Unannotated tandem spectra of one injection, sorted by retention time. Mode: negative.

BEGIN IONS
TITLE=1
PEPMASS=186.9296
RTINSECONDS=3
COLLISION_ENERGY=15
142.9955 517
119.8455 498
118.9449 296
108.0527 307
80.0129 999
77.0179 278
END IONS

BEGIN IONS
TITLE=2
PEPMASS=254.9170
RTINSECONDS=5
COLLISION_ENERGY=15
238.8406 61
230.8207 55
186.9296 49
182.9565 78
163.9064 49
151.9252 71
150.9082 65
149.9071 999
142.9422 49
132.9085 61
131.8973 120
118.9409 223
102.9490 52
END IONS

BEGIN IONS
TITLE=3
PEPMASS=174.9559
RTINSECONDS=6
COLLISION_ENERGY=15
159.8924 999
147.9658 676
107.7861 441
105.2840 646
END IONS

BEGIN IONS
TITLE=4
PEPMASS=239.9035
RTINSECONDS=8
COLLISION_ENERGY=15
224.8573 962
223.8835 382
222.8259 432
221.8579 419
186.1722 185
164.8951 999
161.8933 197
152.8977 234
151.9224 456
151.8850 715
150.9540 195
150.9137 185
149.9000 259
148.8991 493
147.8913 344
146.9649 407
133.9034 380
132.9040 284
96.9598 247
89.9409 481
76.9688 234
END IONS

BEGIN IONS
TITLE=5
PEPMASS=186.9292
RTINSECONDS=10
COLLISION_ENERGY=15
168.8695 993
144.0456 999
141.8893 791
118.9420 833
102.9498 624
END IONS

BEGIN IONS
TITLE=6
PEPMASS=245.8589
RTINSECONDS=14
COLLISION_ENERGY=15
232.0285 390
229.8474 437
227.8549 952
185.8877 515
181.9114 281
180.9158 999
168.8917 312
167.8840 796
166.8663 640
154.1339 297
152.9156 718
148.8981 281
136.9209 952
135.9141 515
134.9592 375
118.0371 281
103.9173 281
END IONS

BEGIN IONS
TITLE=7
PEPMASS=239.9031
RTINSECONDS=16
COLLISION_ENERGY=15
224.8607 170
222.8632 129
207.8577 186
174.9536 121
164.9001 267
164.1763 137
151.8971 267
151.8861 113
150.9182 127
150.9144 222
149.9109 162
134.9034 162
133.8924 121
132.9015 121
130.9671 999
116.9292 154
96.9590 259
86.9780 637
86.9748 141
78.9599 234
END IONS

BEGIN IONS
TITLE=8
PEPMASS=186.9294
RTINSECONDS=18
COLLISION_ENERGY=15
174.9345 999
171.6818 428
152.0666 514
146.9014 570
END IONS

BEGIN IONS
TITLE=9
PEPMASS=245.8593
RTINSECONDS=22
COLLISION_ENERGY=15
228.1056 128
208.8687 308
204.8962 87
180.9109 267
167.8835 99
165.8829 139
157.8900 186
152.9184 354
151.9081 87
148.9015 203
138.8409 128
136.9211 999
135.9165 407
134.1542 93
103.9229 197
END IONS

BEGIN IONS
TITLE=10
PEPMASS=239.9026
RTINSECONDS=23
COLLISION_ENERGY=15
233.1570 156
229.0416 208
224.8588 364
222.8562 635
222.8237 156
221.0208 218
207.8600 478
168.8871 531
150.9164 999
150.9109 208
146.9623 489
144.8914 166
140.9368 177
131.8973 156
104.1165 354
102.9113 291
96.9596 156
86.9766 260
END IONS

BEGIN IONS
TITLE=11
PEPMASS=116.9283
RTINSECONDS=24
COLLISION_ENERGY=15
99.9267 999
END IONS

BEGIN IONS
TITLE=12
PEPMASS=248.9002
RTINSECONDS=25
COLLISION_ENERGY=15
234.8854 354
186.8827 242
180.9112 338
167.8945 403
167.8820 709
163.1252 226
152.9184 419
149.0035 226
147.8915 385
136.9221 999
135.9159 967
END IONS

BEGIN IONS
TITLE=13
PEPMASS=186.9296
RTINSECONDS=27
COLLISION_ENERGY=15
118.9412 555
88.1045 703
77.0234 873
72.5492 555
65.6150 999
END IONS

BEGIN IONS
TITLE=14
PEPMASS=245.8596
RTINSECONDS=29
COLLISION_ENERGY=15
226.8744 131
226.8359 131
209.8648 473
208.8590 166
205.1587 140
186.8752 149
180.9145 999
165.0020 271
155.9097 166
152.9157 359
147.8909 175
136.9232 858
END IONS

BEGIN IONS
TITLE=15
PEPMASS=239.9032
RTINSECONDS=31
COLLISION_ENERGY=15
231.7455 700
224.8622 300
207.8562 300
169.9879 480
151.9029 440
151.8902 520
150.9136 999
150.9063 448
149.9104 720
148.9050 940
147.8888 320
137.9904 380
136.9360 500
132.9036 357
98.9569 400
86.9755 580
END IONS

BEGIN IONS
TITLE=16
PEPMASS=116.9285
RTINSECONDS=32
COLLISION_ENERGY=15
99.9271 999
92.0278 493
END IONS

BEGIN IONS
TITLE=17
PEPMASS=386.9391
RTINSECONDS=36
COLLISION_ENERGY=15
274.9548 74
273.9596 63
272.9587 221
198.9590 32
160.9768 77
159.9806 161
158.9784 826
154.9680 34
130.9843 29
116.9866 106
115.9896 149
114.9885 999
71.9998 33
70.9987 150
END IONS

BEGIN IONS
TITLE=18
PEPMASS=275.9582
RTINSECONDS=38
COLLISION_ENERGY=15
253.7649 41
253.1983 48
244.9712 82
232.7915 44
218.1990 41
208.9090 53
201.8900 43
194.0844 135
192.0540 56
190.9362 151
189.1074 50
177.9233 38
176.9199 96
164.9349 225
162.9434 41
160.9803 43
160.9745 117
160.9265 44
159.9847 65
158.9769 149
146.9455 49
140.8262 61
136.9395 111
121.9458 124
120.9454 999
119.9363 69
117.9892 50
116.9865 350
115.9890 163
114.9882 242
113.9670 43
92.9866 43
72.9960 339
71.9991 48
70.9989 137
62.8876 38
END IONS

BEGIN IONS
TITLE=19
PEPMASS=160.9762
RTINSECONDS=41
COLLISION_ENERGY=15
120.9457 999
END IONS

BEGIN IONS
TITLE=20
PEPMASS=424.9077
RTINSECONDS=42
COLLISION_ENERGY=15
364.1005 180
341.9856 134
341.9301 238
298.8283 189
293.8176 151
279.0049 191
278.9658 134
266.9190 162
258.8517 197
252.8825 186
241.1010 267
222.8894 449
217.1411 255
216.0381 191
215.8552 244
212.0210 238
203.1433 162
195.0517 139
178.8863 139
168.9448 238
165.0259 162
162.9340 139
158.0405 174
150.9466 203
149.0315 134
148.9515 162
138.0546 203
125.9926 191
125.1621 174
124.9899 232
124.0098 999
124.0053 608
112.8925 232
97.0042 313
94.9235 151
88.0405 348
END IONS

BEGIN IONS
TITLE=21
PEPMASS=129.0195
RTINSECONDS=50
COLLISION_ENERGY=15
128.0370 999
END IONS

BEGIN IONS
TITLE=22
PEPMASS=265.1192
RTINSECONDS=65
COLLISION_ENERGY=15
227.1163 99
204.0044 65
190.0426 88
183.1277 126
166.0657 82
166.0602 217
165.0539 122
161.0335 72
156.1141 63
153.0400 102
152.0408 156
152.0302 67
151.0361 630
150.0321 813
149.0301 74
148.0083 68
136.0495 75
135.0316 390
128.0714 145
124.0098 237
123.0340 122
122.0320 618
121.0692 83
121.0294 999
112.0870 68
112.0500 142
111.0433 105
107.0528 68
97.0082 75
95.0331 131
94.0305 948
93.0361 248
92.0251 75
80.0260 72
79.9566 104
76.0338 115
END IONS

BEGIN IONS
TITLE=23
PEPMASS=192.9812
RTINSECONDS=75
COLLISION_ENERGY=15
132.9919 885
109.0699 454
108.0460 999
79.9577 659
59.9450 340
END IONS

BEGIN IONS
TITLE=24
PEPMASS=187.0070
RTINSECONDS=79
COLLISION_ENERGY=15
167.8837 154
145.0997 425
144.0650 307
128.0741 199
122.8944 136
111.0070 999
108.0232 298
107.0504 325
102.0592 262
101.0614 177
END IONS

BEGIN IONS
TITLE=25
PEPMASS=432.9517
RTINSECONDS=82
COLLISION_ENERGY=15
390.1422 73
298.0925 78
289.9506 89
287.0120 112
284.0583 71
276.0107 62
267.0724 78
265.1218 71
263.1961 75
248.8196 132
236.1714 98
236.0560 96
236.0236 73
218.9966 103
204.9810 999
202.9604 64
201.0168 64
200.0355 73
192.9871 89
191.0184 94
178.9097 59
170.9739 78
167.0282 128
165.0155 103
151.0395 121
151.0283 57
149.1171 91
139.0394 235
138.0331 73
126.0440 80
125.0260 255
124.0201 100
106.9808 57
97.0293 68
96.9633 64
79.9563 96
END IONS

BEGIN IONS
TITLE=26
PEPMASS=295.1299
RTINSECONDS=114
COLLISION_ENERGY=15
295.1301 74
257.1133 93
255.1320 31
253.1240 79
237.1248 24
219.0793 30
219.0096 43
219.0044 42
217.0251 29
213.1209 40
203.0930 69
200.9943 30
196.1001 57
190.0883 25
166.0793 24
152.1084 27
151.0559 25
137.0250 38
135.0462 32
129.0558 137
128.0721 25
125.0430 122
124.0400 999
124.0170 46
124.0074 150
123.0649 24
123.0550 27
122.8955 32
122.0801 33
111.0453 43
109.0156 89
108.0469 24
96.0439 59
84.0471 38
78.9579 49
59.0151 33
END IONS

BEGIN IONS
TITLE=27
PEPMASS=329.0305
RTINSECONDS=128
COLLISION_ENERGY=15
329.0323 77
314.0629 33
288.0922 41
254.0760 20
253.0720 999
232.0649 24
218.0498 24
181.0293 158
179.0327 87
177.0580 33
172.9919 25
161.0248 994
138.0332 25
135.0451 509
135.0058 26
134.0367 102
133.0298 407
132.0794 28
132.0205 61
128.9860 26
124.0083 126
119.0495 46
END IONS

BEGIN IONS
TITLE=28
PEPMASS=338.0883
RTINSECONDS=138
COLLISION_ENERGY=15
260.0686 44
259.0630 39
258.0883 64
257.0839 62
241.0780 49
240.0755 282
239.0718 999
225.0527 36
224.0465 64
221.0597 75
220.0542 31
211.0746 34
209.0632 41
197.0623 79
195.0844 52
193.0670 61
187.0791 60
179.1093 37
174.0568 39
169.0630 37
163.0583 41
162.0554 241
151.0423 80
147.0449 63
147.0330 53
138.0584 31
134.0606 30
133.0651 30
133.0300 136
124.0038 38
123.0478 31
117.0359 44
113.0233 82
109.0284 29
95.0140 43
81.0340 29
END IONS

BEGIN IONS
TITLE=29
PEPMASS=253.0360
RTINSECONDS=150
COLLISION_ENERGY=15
251.0371 25
223.0415 60
209.0617 20
208.0528 31
192.1034 63
190.0878 105
183.0095 23
177.0557 999
177.0186 36
175.0409 51
174.0561 238
169.0668 52
164.0750 34
162.0340 21
162.0284 60
161.0253 109
149.0851 39
149.0619 27
149.0238 29
148.0426 27
137.0427 41
136.0412 266
133.0317 50
124.0071 281
121.0300 115
118.0311 33
117.0342 71
106.9809 82
93.0337 78
81.9521 31
80.9661 21
79.9586 110
77.0397 24
71.0134 22
END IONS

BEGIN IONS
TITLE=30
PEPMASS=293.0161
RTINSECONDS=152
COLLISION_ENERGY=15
293.0163 97
235.9785 28
215.0013 68
207.0279 22
166.0578 92
165.0559 999
149.0240 32
148.0486 95
147.0454 699
146.0386 74
135.0447 165
134.0373 27
130.0396 25
129.0352 219
128.0357 21
119.0510 20
107.0512 61
101.0395 116
91.0541 29
79.9569 31
END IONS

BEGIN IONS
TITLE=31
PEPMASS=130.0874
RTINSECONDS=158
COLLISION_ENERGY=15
69.0341 999
END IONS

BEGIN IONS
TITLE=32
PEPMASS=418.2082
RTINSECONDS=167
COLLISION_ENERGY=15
418.2102 999
403.1685 132
402.2072 123
359.1683 121
351.1965 135
339.0092 135
330.1454 100
301.1881 106
297.0959 155
270.8479 190
260.8726 198
258.9909 172
256.1512 109
254.8566 172
247.8382 89
246.9349 95
246.0493 92
245.0149 207
233.0123 112
231.0619 175
230.0466 126
229.0528 190
223.1055 98
210.9213 92
203.0335 144
190.0222 89
178.9974 138
165.8887 98
161.0956 98
160.8923 103
154.8930 129
145.0868 161
123.0433 112
121.0634 142
96.9589 519
89.0260 92
END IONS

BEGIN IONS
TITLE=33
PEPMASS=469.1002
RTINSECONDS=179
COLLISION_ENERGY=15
469.0986 270
403.2013 142
401.1870 130
372.1403 109
371.1333 999
350.1548 234
349.1574 311
349.1495 703
338.3230 118
315.0215 135
295.0597 86
273.0833 97
273.0757 250
271.0652 90
271.0512 100
269.0455 669
255.3083 98
232.8729 474
230.8875 123
219.0179 179
217.0501 146
216.9071 114
215.1253 86
215.0031 81
214.0412 100
212.0482 102
195.1019 146
193.0820 107
181.8666 84
173.1201 434
170.0790 105
152.9175 139
149.9862 91
113.0226 137
96.9602 697
85.0289 188
END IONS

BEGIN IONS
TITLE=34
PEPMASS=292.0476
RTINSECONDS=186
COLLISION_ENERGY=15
254.8516 38
253.1192 35
245.8553 43
244.8306 52
230.0985 44
228.1255 35
227.8472 81
214.0599 39
213.0588 64
211.8623 33
211.0460 81
210.9660 35
204.1070 44
197.0262 32
183.0108 61
177.1796 55
168.8926 29
167.8934 57
166.0606 34
163.8883 51
159.0792 32
151.8905 28
151.0405 97
135.0423 53
124.0067 62
121.0310 40
120.0538 46
119.8961 28
119.0498 999
103.0059 33
96.9599 364
95.0131 33
94.0305 34
85.0304 32
79.9578 28
59.9253 36
END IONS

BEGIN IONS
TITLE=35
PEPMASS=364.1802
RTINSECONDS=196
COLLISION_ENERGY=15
364.1811 999
317.2132 138
287.8334 138
287.0271 138
285.0796 171
285.0606 155
285.0421 296
284.0644 92
270.8305 75
270.0559 124
269.0377 114
268.0432 198
268.0338 81
262.0235 82
251.2513 82
247.8382 263
241.0493 269
240.0395 102
217.1590 97
206.0156 82
202.1142 112
201.1134 218
197.0629 296
188.9896 219
188.9845 839
185.0557 82
166.9151 86
139.9923 115
123.0078 107
117.0336 78
110.0333 189
109.0310 379
108.0226 73
96.9607 125
96.9572 89
89.0245 107
END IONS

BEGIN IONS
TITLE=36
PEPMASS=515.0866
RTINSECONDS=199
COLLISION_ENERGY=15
515.0872 332
436.1324 84
435.1297 335
274.0800 165
273.0768 999
255.0652 21
152.0108 72
151.0043 31
125.0247 31
END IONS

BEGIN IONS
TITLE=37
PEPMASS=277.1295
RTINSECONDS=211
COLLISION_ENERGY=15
277.1305 131
265.2887 54
251.0681 59
233.1075 44
232.8757 654
228.0120 36
209.0797 39
201.8170 64
198.8686 88
195.0557 149
191.1050 57
173.8839 57
172.8860 39
170.0590 39
167.8827 77
152.9174 999
152.8950 126
149.0612 111
144.9764 64
143.0144 142
138.0281 54
136.9842 113
135.9169 39
135.0833 57
135.0443 49
128.1051 126
125.0434 59
123.9028 121
121.0671 62
118.9441 85
114.9218 75
113.0244 111
97.9339 57
96.9593 70
95.9526 121
79.9581 39
END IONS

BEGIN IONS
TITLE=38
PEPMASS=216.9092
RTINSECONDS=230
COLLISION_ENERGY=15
205.0883 49
202.1015 52
200.8519 37
199.8531 47
190.0283 64
173.1167 28
173.0775 96
172.0766 45
170.0851 52
166.8672 30
165.0873 62
139.0663 67
138.9284 41
138.9110 37
138.0643 43
138.0190 49
137.0610 291
136.9361 39
126.0935 71
124.0182 125
123.9976 32
123.0087 51
122.0387 240
121.0309 62
118.9239 69
116.9291 38
116.9251 27
99.9254 92
96.9606 999
94.0300 39
79.9575 190
END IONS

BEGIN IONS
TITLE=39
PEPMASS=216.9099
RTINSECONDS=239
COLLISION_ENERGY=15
216.9105 38
199.8503 75
199.8440 42
189.0926 44
175.0363 41
150.9021 33
150.1019 40
138.0645 46
137.0614 800
122.0374 73
116.9295 54
116.9255 90
96.9602 999
95.0143 64
79.9583 44
END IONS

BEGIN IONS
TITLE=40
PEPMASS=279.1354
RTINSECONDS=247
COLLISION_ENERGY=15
255.0570 80
254.8789 87
237.1295 131
237.1240 433
236.1348 54
232.8724 350
232.2448 54
224.2220 52
213.1154 63
210.0623 49
210.0328 59
203.1088 52
203.0931 115
199.0753 75
198.0648 63
197.0314 70
187.0643 52
184.0495 45
183.0300 138
179.0506 49
171.0670 61
168.9996 152
166.0360 66
165.0714 52
163.0377 56
161.1003 45
156.8900 38
152.9179 999
151.8856 96
150.8981 52
144.0426 63
139.0406 70
121.0287 66
108.0444 244
102.9472 70
102.8864 145
END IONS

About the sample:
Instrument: Waters SYNAPT G2-S
